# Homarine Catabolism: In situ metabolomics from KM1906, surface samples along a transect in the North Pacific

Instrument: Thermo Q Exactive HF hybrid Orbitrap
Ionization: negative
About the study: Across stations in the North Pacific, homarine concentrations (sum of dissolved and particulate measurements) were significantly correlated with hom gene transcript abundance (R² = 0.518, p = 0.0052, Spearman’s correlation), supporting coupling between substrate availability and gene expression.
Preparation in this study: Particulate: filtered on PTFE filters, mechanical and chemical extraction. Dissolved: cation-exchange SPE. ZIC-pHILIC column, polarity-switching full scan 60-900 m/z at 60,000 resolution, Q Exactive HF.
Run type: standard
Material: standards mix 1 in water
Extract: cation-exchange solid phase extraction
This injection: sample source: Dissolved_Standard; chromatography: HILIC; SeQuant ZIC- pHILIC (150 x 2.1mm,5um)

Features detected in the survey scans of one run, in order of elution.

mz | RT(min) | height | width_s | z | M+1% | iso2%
147.067 | 17.90 | 1.5e5 | 5 | - | - | -
226.874 | 17.90 | 1.4e5 | 31 | - | - | -
149.046 | 17.90 | 1.4e5 | 5 | - | - | -
202.073 | 17.90 | 7.8e4 | 6 | - | - | -
133.040 | 17.90 | 7.3e4 | 6 | - | - | -
133.059 | 17.90 | 6.9e4 | 22 | - | - | -
72.008 | 17.90 | 6.7e4 | 10 | - | - | -
141.091 | 17.90 | 6.4e4 | 19 | - | - | -
172.062 | 17.90 | 6.2e4 | 6 | - | - | -
116.034 | 17.90 | 5.8e4 | 8 | - | - | -
113.035 | 17.90 | 5.6e4 | 8 | - | - | -
96.976 | 17.91 | 3.9e5 | 5 | - | - | -
131.035 | 17.91 | 2.7e5 | 5 | - | - | -
118.040 | 17.91 | 2.3e5 | 6 | - | - | -
127.075 | 17.91 | 1.6e5 | 13 | - | - | -
339.200 | 17.91 | 5.9e4 | 5 | - | - | -
214.081 | 17.93 | 3.7e5 | 6 | - | - | -
99.044 | 17.93 | 9.6e4 | 23 | - | - | -
112.936 | 17.93 | 7.7e4 | 23 | - | - | -
110.024 | 17.93 | 6.6e4 | 9 | - | - | -
163.024 | 17.93 | 6.1e4 | 9 | - | - | -
61.017 | 17.94 | 1.3e5 | 15 | - | - | -
119.034 | 17.94 | 6.8e4 | 17 | - | - | -
118.926 | 17.94 | 6.8e4 | 6 | - | - | -
151.039 | 17.94 | 6.6e4 | 12 | - | - | -
270.939 | 17.97 | 6.5e4 | 7 | - | - | -
262.953 | 17.99 | 2.7e5 | 243 | - | - | -
141.000 | 17.99 | 2.5e5 | 72 | - | - | -
135.044 | 17.99 | 7.7e4 | 8 | - | - | -
299.259 | 17.99 | 5.7e4 | 4 | - | - | -
212.133 | 18.00 | 1.2e5 | 17 | - | - | -
148.112 | 18.00 | 9.0e4 | 24 | - | - | -
118.998 | 18.00 | 8.3e4 | 49 | - | - | -
396.865 | 18.00 | 6.1e4 | 6 | - | - | -
63.961 | 18.00 | 5.8e4 | 18 | - | - | -
283.630 | 18.00 | 5.8e4 | 27 | - | - | -
96.976 | 18.02 | 4.2e5 | 20 | - | - | -
61.001 | 18.02 | 3.0e5 | 28 | - | - | -
144.056 | 18.02 | 1.1e5 | 9 | - | - | -
186.158 | 18.02 | 7.7e4 | 32 | - | - | -
182.009 | 18.02 | 6.2e4 | 8 | - | - | -
224.971 | 18.02 | 6.1e4 | 6 | - | - | -
165.040 | 18.02 | 6.0e4 | 12 | - | - | -
145.051 | 18.03 | 4.4e5 | 9 | - | - | -
148.051 | 18.03 | 3.3e5 | 12 | - | - | -
136.051 | 18.03 | 3.1e5 | 11 | - | - | -
82.029 | 18.03 | 2.9e5 | 22 | - | - | -
163.062 | 18.03 | 2.8e5 | 10 | - | - | -
131.035 | 18.03 | 2.3e5 | 4 | - | - | -
159.067 | 18.03 | 2.2e5 | 6 | - | - | -
150.066 | 18.03 | 2.2e5 | 11 | - | - | -
107.024 | 18.03 | 2.1e5 | 12 | - | - | -
186.078 | 18.03 | 2.1e5 | 6 | - | - | -
123.055 | 18.03 | 2.0e5 | 13 | - | - | -
118.040 | 18.03 | 2.0e5 | 9 | - | - | -
108.019 | 18.03 | 1.7e5 | 7 | - | - | -
66.009 | 18.03 | 1.6e5 | 12 | - | - | -
124.051 | 18.03 | 1.5e5 | 9 | - | - | -
93.008 | 18.03 | 1.4e5 | 7 | - | - | -
65.997 | 18.03 | 1.3e5 | 14 | - | - | -
121.040 | 18.03 | 1.3e5 | 19 | - | - | -
111.055 | 18.03 | 1.3e5 | 7 | - | - | -
158.016 | 18.03 | 9.7e4 | 12 | - | - | -
341.109 | 18.03 | 9.5e4 | 50 | - | - | -
202.073 | 18.03 | 9.5e4 | 10 | - | - | -
138.066 | 18.05 | 1.8e5 | 6 | - | - | -
162.067 | 18.05 | 1.4e5 | 12 | - | - | -
149.046 | 18.05 | 1.3e5 | 5 | - | - | -
146.035 | 18.05 | 1.0e5 | 11 | - | - | -
285.244 | 18.05 | 1.0e5 | 69 | - | - | -
164.046 | 18.05 | 9.4e4 | 10 | - | - | -
152.046 | 18.05 | 9.2e4 | 7 | - | - | -
216.089 | 18.05 | 9.0e4 | 15 | - | - | -
134.071 | 18.05 | 8.5e4 | 7 | - | - | -
133.040 | 18.05 | 7.7e4 | 7 | - | - | -
160.051 | 18.05 | 7.5e4 | 11 | - | - | -
100.003 | 18.05 | 7.3e4 | 11 | - | - | -
150.030 | 18.05 | 7.0e4 | 13 | - | - | -
67.029 | 18.05 | 7.0e4 | 34 | - | - | -
185.118 | 18.05 | 7.0e4 | 26 | - | - | -
123.019 | 18.05 | 6.4e4 | 7 | - | - | -
128.034 | 18.05 | 5.8e4 | 11 | - | - | -
61.036 | 18.05 | 5.7e4 | 23 | - | - | -
108.056 | 18.05 | 5.6e4 | 11 | - | - | -
276.932 | 18.07 | 9.5e4 | 77 | - | - | -
113.060 | 18.07 | 5.6e4 | 7 | - | - | -
156.996 | 18.08 | 8.7e4 | 35 | - | - | -
116.024 | 18.08 | 8.4e4 | 10 | - | - | -
131.035 | 18.10 | 2.1e5 | 9 | - | - | -
90.009 | 18.10 | 1.2e5 | 13 | - | - | -
185.082 | 18.10 | 9.2e4 | 29 | - | - | -
198.078 | 18.10 | 8.5e4 | 28 | - | - | -
175.097 | 18.10 | 7.8e4 | 79 | - | - | -
201.077 | 18.10 | 6.9e4 | 8 | - | - | -
69.008 | 18.10 | 6.8e4 | 8 | - | - | -
96.056 | 18.10 | 6.5e4 | 9 | - | - | -
270.939 | 18.10 | 5.3e4 | 8 | - | - | -
144.975 | 18.11 | 8.3e4 | 42 | - | - | -
384.835 | 18.11 | 6.9e4 | 8 | - | - | -
72.008 | 18.11 | 5.8e4 | 8 | - | - | -
